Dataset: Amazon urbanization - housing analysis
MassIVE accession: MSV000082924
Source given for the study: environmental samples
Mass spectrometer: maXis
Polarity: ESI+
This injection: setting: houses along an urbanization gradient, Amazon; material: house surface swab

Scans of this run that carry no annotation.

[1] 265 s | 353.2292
SMALL [up to 15%] at m/z 351.2159	335.2768	185.0963	337.2371	235.1284	121.0995	171.0415	213.1547	331.1796	231.1489	134.1057	183.0994	139.1129	293.1758	95.0511	163.1171	269.1549	275.2015	214.1020	253.1353	259.2031	123.0863	245.0686	293.1642	195.1380	246.1902	249.1091.
LARGE [over 50%] at m/z 353.2301.

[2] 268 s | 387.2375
SMALL [up to 15%] at m/z 145.0676	299.0474	385.1303	213.0843	315.1696	370.2256	131.0497	135.0794	309.1143	97.0657.
MEDIUM [15 to 50%] at m/z 385.2512	133.0853	227.1261	205.1353	229.1428	371.2034	195.1367	125.0967	140.1228	97.0990	351.2494	151.1103	283.0864	297.2418	309.2029	127.1146.
LARGE [over 50%] at m/z 387.2352	385.2896.

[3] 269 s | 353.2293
SMALL [up to 15%] at m/z 179.0963	338.2003	109.1173	339.1351	292.1941	216.1006	302.1874	351.2545	135.1208	243.1177	335.2182	191.1410	226.1256	333.2037	81.0665	149.0958	185.1143	277.2126	291.2094	91.0528	165.1314	345.1953	126.1197	304.2403	331.0671	97.1010.
MEDIUM [15 to 50%] at m/z 351.2119.
LARGE [over 50%] at m/z 353.2294.

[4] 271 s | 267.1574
SMALL [up to 15%] at m/z 215.1736	251.1609	231.1004	83.0892	242.1454	99.0798	121.0982	167.1395	109.0716	107.0877	153.0598	114.0882	191.1823	117.0703	209.1248	89.0643	131.0930	149.0600	95.0892	133.1062	203.1106	111.0425	83.0511	221.1549	193.1086	232.1442.
MEDIUM [15 to 50%] at m/z 249.1470.
LARGE [over 50%] at m/z 267.1583.

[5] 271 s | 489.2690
MEDIUM [15 to 50%] at m/z 209.1149	453.2424	171.0998	181.1246	487.3003	191.1067	165.0933	163.1120	155.1055	266.1479	352.1483	454.2575	472.2639	487.2344	487.1932	297.1674	267.0921	455.3321	145.0652	213.1145	334.1611	451.2856.
LARGE [over 50%] at m/z 471.2578	227.1277	245.1370	283.1542	265.1450	435.2390.

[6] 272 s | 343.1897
MEDIUM [15 to 50%] at m/z 133.0859	341.2674	309.2032	291.1902	93.0683	324.0891	285.0068	141.0870	307.1925	267.0042	326.0870	101.0985	192.1070	121.0610	157.1223	218.1408	207.1001	89.0578	109.1013	265.1805	267.2695	277.1286	232.2048	247.1298	248.9897	184.0887.
LARGE [over 50%] at m/z 231.0608	343.1906.

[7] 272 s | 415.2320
SMALL [up to 15%] at m/z 219.0991	359.2547	189.1118	109.1028	381.2284	260.1543	185.1314	181.0478	135.0792	127.1130	227.1245	162.1358	332.8783	387.2205	229.1503	111.0823	221.1543	305.6951	397.2604	149.0648	249.1179	398.2217	261.1879	289.1134	148.0979.
MEDIUM [15 to 50%] at m/z 125.0963	191.0713.
LARGE [over 50%] at m/z 415.2338.

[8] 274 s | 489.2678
SMALL [up to 15%] at m/z 209.1201	184.0742	155.0807	487.3315.
MEDIUM [15 to 50%] at m/z 265.1442	163.1145	228.1311	453.2484	171.1024	266.1429	125.0949	335.1797	143.1053	435.2408	181.1217	283.1564	487.2842	191.1113	99.0457	472.2663	135.1164	246.1399	454.2329	284.1599	227.0534.
LARGE [over 50%] at m/z 227.1298	471.2597	245.1389.

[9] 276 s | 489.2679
MEDIUM [15 to 50%] at m/z 301.1645	265.1439	153.1261	472.2632	487.2549	246.1399	189.1117	284.1507	171.1031	437.2568	487.3313	453.2485	433.2668	468.2591	163.1067	181.1205	221.0928	125.0951	267.1642	473.2746	228.1289	454.3059	487.1643	209.1197	475.2663.
LARGE [over 50%] at m/z 227.1284	245.1376	471.2587.

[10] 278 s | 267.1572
SMALL [up to 15%] at m/z 195.1401	221.1107	121.1017	187.1576	185.1161	166.0065	110.0622	201.9853	151.1156	159.0447	166.1217	259.1486	265.1401	95.0879	125.0571	159.0698	174.0970	242.1363	169.1022	199.0127	199.1052	207.1340	135.1159	139.1121.
MEDIUM [15 to 50%] at m/z 186.1092	249.1455	114.0915.
LARGE [over 50%] at m/z 267.1561.

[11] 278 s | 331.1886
MEDIUM [15 to 50%] at m/z 177.0891	203.1069	313.1781	294.2117	195.1015	141.0942	193.1194	119.0887	293.2087	311.2199	234.1965	295.2252	145.0661	167.0737	223.0601	133.1019	159.0809	243.8097	175.0715	212.1400	227.0655	276.1764	286.1667	311.1557	155.1065	187.1440	99.0482.
LARGE [over 50%] at m/z 331.1903.

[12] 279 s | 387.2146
SMALL [up to 15%] at m/z 172.1023	91.0529	351.2574	175.1530	195.1432	149.0989	123.1159	267.1624	333.2262	93.0671	111.0830.
MEDIUM [15 to 50%] at m/z 385.2217	169.0238	189.1127	275.1993	153.0894	125.0949	367.2444	167.1064	151.1103	228.1332	182.0365	155.1056	353.2345	292.2148	349.1963.
LARGE [over 50%] at m/z 387.2146	275.0905.

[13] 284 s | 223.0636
SMALL [up to 15%] at m/z 193.9881	121.0720	144.0876	135.0793	109.0651	203.0915	107.0841	205.1279	150.0568	182.0793	195.0029	199.0687	207.1375	121.1026	189.0208	211.1046	111.0698	191.0025	201.0921	164.0730	180.1103	181.1390	143.0871.
MEDIUM [15 to 50%] at m/z 209.0125	208.0304	95.0472.
LARGE [over 50%] at m/z 223.0647	207.0317.

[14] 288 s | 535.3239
SMALL [up to 15%] at m/z 104.1091	387.1855	177.0530	517.3039	268.1154	147.1150	349.1924	351.2055	209.1192	335.1860	313.2000	417.2233	185.0952	201.1132	289.1101	487.3398	291.1681	532.3052	127.0435	336.1921	297.1749	504.3114	126.9718	195.1279	312.6619	393.2235.
MEDIUM [15 to 50%] at m/z 533.3093.
LARGE [over 50%] at m/z 535.3309.

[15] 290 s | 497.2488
SMALL [up to 15%] at m/z 418.2796	177.0895	227.1290	287.1525	495.2979	211.1319	289.1472	225.1075	477.3232	399.2735	463.6632	294.2197	355.2418	247.1673	360.2715	95.0898	171.1194	293.1854	475.1677	189.1290	463.2974	205.1304	123.1193	178.1254.
MEDIUM [15 to 50%] at m/z 417.2820	495.2621	367.1097.
LARGE [over 50%] at m/z 497.2475.

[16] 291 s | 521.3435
SMALL [up to 15%] at m/z 519.2269	518.3126	265.1060	171.1026	177.0890	291.1585	145.0700	125.0023	309.2191	504.3343	178.1254	85.0647	227.1882	471.3702	81.0701	293.1342	127.1075	101.0745	168.1056	195.0805	215.1502	503.3297	238.0791	427.7108	105.0707	206.9999.
MEDIUM [15 to 50%] at m/z 519.3270.
LARGE [over 50%] at m/z 521.3415.

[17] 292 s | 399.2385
SMALL [up to 15%] at m/z 381.2291	334.2180	380.2344	247.1048	365.2298	397.2428	347.2299	248.1434	93.0671	199.0742	316.1833	113.0630	391.2092	173.1345	123.1193	300.1658	107.0863	381.2572	235.1496	397.2146	277.1815	259.1580	171.1082.
MEDIUM [15 to 50%] at m/z 227.1288	109.1021	125.0969	211.1297.
LARGE [over 50%] at m/z 399.2374.

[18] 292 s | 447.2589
SMALL [up to 15%] at m/z 133.0867.
MEDIUM [15 to 50%] at m/z 411.2375	227.1295	445.2534	185.1181	245.1413	133.0657	233.1156	171.1037	189.1134	329.1312	190.1118	139.1102	430.2513	389.1907	125.0949	242.1436	260.1562	349.1952	331.2734	107.0814	259.1532	316.1621	123.0862	297.1284	93.0675.
LARGE [over 50%] at m/z 429.2472	241.1414.

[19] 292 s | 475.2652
MEDIUM [15 to 50%] at m/z 473.2663	169.0281	215.1415	459.2771	317.2128	456.2667	331.1866	291.1485	124.9993	180.1076	163.1093	175.1109	439.2783	455.2689	455.2218	193.0865	288.1440	302.2117	365.1822	141.0907	301.1675	134.0894	172.0725	306.2027	102.0904	236.0650.
LARGE [over 50%] at m/z 475.2648	473.3415.

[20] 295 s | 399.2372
SMALL [up to 15%] at m/z 110.1053	209.1178	125.0956	279.1526	107.0834	143.1094	207.1344	149.0672	365.2405	171.1015	180.0969	181.1255	93.0700	129.0546	294.1003	210.1005	269.2068	101.0643	185.0853	143.0823.
MEDIUM [15 to 50%] at m/z 227.1300	109.1004	193.1229	97.1015	211.1322	228.1294	397.2260.
LARGE [over 50%] at m/z 399.2369.

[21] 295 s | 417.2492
SMALL [up to 15%] at m/z 211.1369	397.2609	171.0997	93.0690	172.1064	189.1086	361.2329	149.0575	107.0843	110.1039	246.1428	161.1332	401.2570	113.0635	415.2581	133.0853	230.1101	152.1143.
MEDIUM [15 to 50%] at m/z 245.1389	400.2399	229.1426	125.0955	155.1062	109.1012	230.1501	228.1300.
LARGE [over 50%] at m/z 227.1285	399.2373.

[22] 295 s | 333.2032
SMALL [up to 15%] at m/z 139.0752	185.1151	248.1716	121.1004	215.1357	243.1209	331.1504	161.1298.
MEDIUM [15 to 50%] at m/z 195.1201	331.1953	167.1019	111.0802	189.1709	279.2448	232.1260	326.1624	200.0769	305.2209	113.0585	170.1014	223.0956	89.0587	133.0647	219.1520	234.1172	289.0863	315.1307.
LARGE [over 50%] at m/z 333.2045.

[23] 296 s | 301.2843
SMALL [up to 15%] at m/z 183.1744	111.0825	97.1002	235.7933	126.0662	163.1119	185.1314	219.1138	125.0964	123.0818	179.0287	183.0921	211.0902	212.0791	228.1302	181.1256	135.1159	193.0948	244.8071	127.0726	264.1877	239.9017	202.0135	213.1604	149.1255.
MEDIUM [15 to 50%] at m/z 241.2337.
LARGE [over 50%] at m/z 240.2323	301.2849.

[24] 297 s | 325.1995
MEDIUM [15 to 50%] at m/z 81.0702	97.0638	228.1003	95.0509	163.1195	222.1406	278.2192	293.6812	153.0950	305.1601	242.1393	291.1936	97.1030	308.1854	233.1510.
LARGE [over 50%] at m/z 154.1206	109.0657	289.1770	309.2055	323.1823	171.1038	101.0606	285.2802	137.0931	307.1916	135.0803	111.0460	135.0211.

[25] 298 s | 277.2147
MEDIUM [15 to 50%] at m/z 268.1451	149.0239	185.0880	136.1299	247.1298	149.1352	170.0755	235.1953	270.1306	131.0816	127.0748	203.1424	121.1025	151.1212	186.0955	99.0442	99.0819	123.0805	85.0633	160.1230	103.0548	132.0827	145.1011.
LARGE [over 50%] at m/z 277.2124	109.0992	259.2122	133.0977	93.0685.

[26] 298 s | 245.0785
SMALL [up to 15%] at m/z 163.1524	124.0851	149.1328	187.1248	226.0539	235.0977	205.1324	208.1427	243.2883	163.1093	186.1154	135.1204	226.1224	198.2196	101.0626	189.0169	197.1100	150.1079	209.1507	225.0984	243.1642	99.0442	147.1197	181.1496	216.1838	127.1084.
MEDIUM [15 to 50%] at m/z 172.0978.
LARGE [over 50%] at m/z 245.0773.

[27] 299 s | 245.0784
SMALL [up to 15%] at m/z 179.1084	208.1341	216.1341	143.1298	151.1082	133.1003	163.1575	181.0987	163.1016	178.1200	186.1118	145.1035	190.1035	237.1138	226.1227	187.1193	201.1243.
MEDIUM [15 to 50%] at m/z 205.1278	209.1506	149.1012	109.0488	135.0811	141.0562	139.1104	227.1642	184.0859	99.0798.
LARGE [over 50%] at m/z 245.0776.

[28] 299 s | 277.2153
MEDIUM [15 to 50%] at m/z 123.0807	149.0233	213.1168	99.0798	213.1661	260.2064	179.1404	81.0701	133.1059	183.1027	207.1452	259.1259	275.2090	126.1018	189.1301	195.1416	237.1842	135.1177	109.1069	227.0204	258.1540	145.0891	171.1370.
LARGE [over 50%] at m/z 277.2142	213.2445	135.0835	95.0846	121.0982.

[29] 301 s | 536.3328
SMALL [up to 15%] at m/z 533.3051	185.0784	267.1536	107.0849	177.0541	245.1361	345.2214	369.1896	223.0957	383.1705	393.2185	477.2784	124.0852	249.1749	420.2416	501.3118	191.1026	359.2158	207.1001	167.1225.
MEDIUM [15 to 50%] at m/z 518.3210	534.3138	104.1059	536.3287	519.3278	419.2379	335.1872.
LARGE [over 50%] at m/z 184.0731.

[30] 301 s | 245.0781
SMALL [up to 15%] at m/z 151.1070	155.1006.
MEDIUM [15 to 50%] at m/z 172.0974	87.0440	205.1307	125.0948	171.0180	185.1422	169.1280	167.1225	161.0668	141.0918	157.0851	183.1486	154.0921	194.1155	222.1554	201.0877	227.1233	184.0995	234.1173	97.0677	145.0389	207.1402	227.0864	153.0869	209.1967.
LARGE [over 50%] at m/z 245.0793.

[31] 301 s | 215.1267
MEDIUM [15 to 50%] at m/z 95.0818	155.0659	98.0613	202.1096	158.1384	161.1294	215.1258	203.0915	133.0991	171.1142	175.1477	123.1127	176.0988	185.1152	169.1527	113.0966	143.0847	99.0798	155.1006	197.1593	193.0175	115.0373	181.1229	197.1185	107.0464.
LARGE [over 50%] at m/z 105.0535	201.1187	135.1182.

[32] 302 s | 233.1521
SMALL [up to 15%] at m/z 180.0997	167.0737	137.1023	150.0631	174.0760	213.1053	179.1033	169.1590	204.1071	127.1085	158.0734	109.1049	163.0811	87.0422	149.1402	155.0833	172.0335	175.1110	133.0969	172.1326	215.1213	229.0891	174.1048	222.0992.
MEDIUM [15 to 50%] at m/z 172.0977	171.1385	217.1643.
LARGE [over 50%] at m/z 233.1512.

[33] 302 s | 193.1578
SMALL [up to 15%] at m/z 84.0808	110.0950	107.0868	85.0854	115.0565	182.0472	190.0900	136.0499	91.0491	153.0894	147.1150	99.0818	176.1493	108.0774	133.0929	175.0715	113.0966	136.1191	160.1271	89.0475.
MEDIUM [15 to 50%] at m/z 93.0708	82.0647	83.0725	193.1595	138.1271	119.0831.
LARGE [over 50%] at m/z 135.1172	175.1462.

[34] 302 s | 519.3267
SMALL [up to 15%] at m/z 503.3304	121.0611	109.1003	501.3113	516.3109	508.3150	200.2373	317.1635	183.1034	503.2866	335.1909	403.2375	349.2409	334.1601	193.1290	173.0441	387.6785	319.6928	101.0606	326.1698	399.1052	137.1281	209.0991	459.2785	83.0475	167.0429.
MEDIUM [15 to 50%] at m/z 517.3130.
LARGE [over 50%] at m/z 519.3276.

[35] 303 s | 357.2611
SMALL [up to 15%] at m/z 176.1464	153.1017	185.1175	318.2194	315.2686	133.0648	233.1571	149.0940	233.1328	303.1804	320.1942	275.2126	163.1500	193.1612	228.1032	117.0719	355.2757	161.0845	181.1256	242.1641.
MEDIUM [15 to 50%] at m/z 339.2470	263.2096	167.0712	295.1959	337.1759	355.2397	192.0548.
LARGE [over 50%] at m/z 357.2614.

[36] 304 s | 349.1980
SMALL [up to 15%] at m/z 97.1030	135.0789	139.0752	227.1673	287.1729	175.1111	105.0055	161.0592	297.1812	313.2139	117.0546	141.1862	194.1293	251.1684.
MEDIUM [15 to 50%] at m/z 347.1795	347.2551	161.1308	127.1040	315.1978	295.2299	83.0837	119.0857	347.6561	271.1389	153.0278	141.0932	269.0698.
LARGE [over 50%] at m/z 349.1998.

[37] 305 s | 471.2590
SMALL [up to 15%] at m/z 109.0991	292.1942	469.3352	125.0813	155.1051.
MEDIUM [15 to 50%] at m/z 125.0941	245.1361	455.2539	453.2936	171.1014	451.2960	209.1145	163.1104	283.1523	332.1895	137.0942	189.1651	227.1963	221.1520	469.1705	384.1673	451.2327	469.2509	469.3009	469.2339.
LARGE [over 50%] at m/z 453.2480	454.2466	227.1292.

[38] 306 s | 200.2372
SMALL [up to 15%] at m/z 179.0713	141.0941	170.0704	171.0128	184.1567	157.1449	172.1039	183.1405	155.1083	137.1292	183.0975	155.9758	181.1604	98.1106	183.0759	125.0548	185.1206	161.0290	163.1094	155.1402	187.0623	171.0310	164.2055.
LARGE [over 50%] at m/z 200.2370.

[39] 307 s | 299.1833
SMALL [up to 15%] at m/z 109.1012	136.9034	153.0942	156.1372	211.0757	139.1107	236.0743	241.1412	210.1900	130.1251	121.0998	117.1020	161.0820	133.1106	203.1283	265.1800	155.1031	267.1949	281.1654	297.2065.
MEDIUM [15 to 50%] at m/z 99.0786	240.2260	123.0906	257.2437	201.1611	265.2184	279.2289.
LARGE [over 50%] at m/z 299.1811.

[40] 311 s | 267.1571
SMALL [up to 15%] at m/z 249.1470	93.0709	249.1828	149.0940	151.0569	146.1087	195.1401	209.1565	213.1662	190.1337	186.1091	230.1072	113.0585	211.1075	227.1266	249.1114	191.1026	99.0838	221.1550	133.1014	145.1012	225.1284	251.2031	153.0884	187.1004	250.1078	105.0707.
LARGE [over 50%] at m/z 267.1568.

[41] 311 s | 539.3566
MEDIUM [15 to 50%] at m/z 537.3298	522.3525	521.3440	351.2475	171.1030	163.1106	143.1053	222.1545	485.3418	277.2125	109.1010	228.1345	278.2168	123.1171	87.0470	183.1001	105.0687	343.2075	172.1169	127.0771	246.1402	109.0633	179.1423.
LARGE [over 50%] at m/z 245.1379	227.1265	539.3550	184.0740	107.0834.

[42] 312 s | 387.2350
SMALL [up to 15%] at m/z 303.1907	167.1200	261.2169	299.2630	134.0849	286.1667	307.1638	173.0964	265.1969	277.2197	163.1094	135.0802	143.1038	268.7049	385.1959	85.0615	223.1195	149.1037	119.0874	225.1225	266.1852	191.0791	284.2295	353.2337	305.1810.
MEDIUM [15 to 50%] at m/z 385.2929	353.2720.
LARGE [over 50%] at m/z 387.2348.

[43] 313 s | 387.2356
SMALL [up to 15%] at m/z 367.2446	161.0997	297.2426	135.1160	353.2701	220.1363	285.1689	214.1398	83.0856	121.0677	294.2029	113.0967	199.1586	141.0541	155.1428	243.1521	277.1719	99.0799	295.1141	169.1281	213.0155	351.2711	109.1020	148.1223	181.0829.
MEDIUM [15 to 50%] at m/z 385.2925	155.1032.
LARGE [over 50%] at m/z 387.2334.

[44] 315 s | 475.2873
SMALL [up to 15%] at m/z 441.2905	473.2976	455.2568	101.0567	457.3051	163.1449	150.0641	333.1723	161.1035	403.2742	458.3279	459.3048	323.2593	411.2016	250.0858	230.2468	352.7157	133.0579	215.1446	228.1662	287.0710	333.2050	107.0835	111.0825	433.7018	455.2262.
MEDIUM [15 to 50%] at m/z 473.2528.
LARGE [over 50%] at m/z 475.2875.

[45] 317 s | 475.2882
SMALL [up to 15%] at m/z 431.2665	473.2417	145.1132	375.2575	188.0533	211.0901	93.0709	127.1107	355.2291	147.1173	121.1051	193.1031	211.1161	234.1203	144.0733	184.0752	323.2602	324.1943	347.2300.
MEDIUM [15 to 50%] at m/z 317.1743	230.2478	473.3033	127.0749	165.1267	227.1283	319.1881	208.1543.
LARGE [over 50%] at m/z 475.2899.

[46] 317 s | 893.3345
SMALL [up to 15%] at m/z 356.1236	201.0532	190.0953	425.1240	381.1645	202.0545	178.0584	205.0509	363.1524	203.1053	295.1376	505.2272	487.2052	699.2783	325.1085	891.4576	369.1723	351.1576	201.0933	189.0905	325.1353	375.2266	193.1223.
MEDIUM [15 to 50%] at m/z 355.1156	137.0580	247.0598	145.0280.
LARGE [over 50%] at m/z 177.0540.

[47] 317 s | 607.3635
SMALL [up to 15%] at m/z 125.0960	604.3865	193.1251	177.1106	445.2369	333.1982	227.1326	177.0590	275.1510	334.2034	369.2290	555.3370	387.2340	230.2439	463.2507	405.2166	559.3215	109.1013	143.1077	141.0940	209.0788	419.2353	248.0995	571.3448	588.3472	228.0970.
MEDIUM [15 to 50%] at m/z 605.3963.
LARGE [over 50%] at m/z 607.3660.

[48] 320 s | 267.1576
SMALL [up to 15%] at m/z 249.1795	251.1969	186.1119	178.0751	101.0606	221.0870	127.0390	184.0941	107.0865	153.1090	211.1104	227.1404	179.0686	226.1557	172.1169	141.1272	175.1162	226.0331	139.1081	236.1537	265.1580	209.1997	227.0235	99.0422.
MEDIUM [15 to 50%] at m/z 249.1496	258.1446	225.1427.
LARGE [over 50%] at m/z 267.1552.

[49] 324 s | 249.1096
SMALL [up to 15%] at m/z 111.0845	247.0707	137.0617	207.1405	95.0860	122.0980	87.0200	160.9685	145.0989	170.0564	190.0599	111.1139	173.1252	213.1170	166.0910	173.0990	233.1481	190.0791.
MEDIUM [15 to 50%] at m/z 91.0567	130.0254	129.0977	81.0709	197.1437	147.1198	147.0789	189.1674	211.0730.
LARGE [over 50%] at m/z 249.1091.

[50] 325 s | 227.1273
MEDIUM [15 to 50%] at m/z 125.0927	173.1342	191.1038	127.1112	215.0980	208.1401	84.0863	122.1111	177.0791	111.0845	153.0939	127.0794	99.0443	137.0966	117.9361	168.0929	209.1193	119.0961	136.1231	185.1017	210.1598	174.0944	101.0608	141.1202	160.1196.
LARGE [over 50%] at m/z 209.1543	227.1265	83.0861.

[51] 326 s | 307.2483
SMALL [up to 15%] at m/z 171.0961	167.1149	235.1315	172.0048	177.1143	297.1564	196.1301	197.1241	265.1063.
MEDIUM [15 to 50%] at m/z 289.1778	307.2501	125.0952	245.0695	227.0614	163.1188	133.0859	89.0579	95.0802	209.0445	143.0895	291.2559	165.0908	193.1229	105.0718	203.1256	239.1357.
LARGE [over 50%] at m/z 195.1236	291.1984.
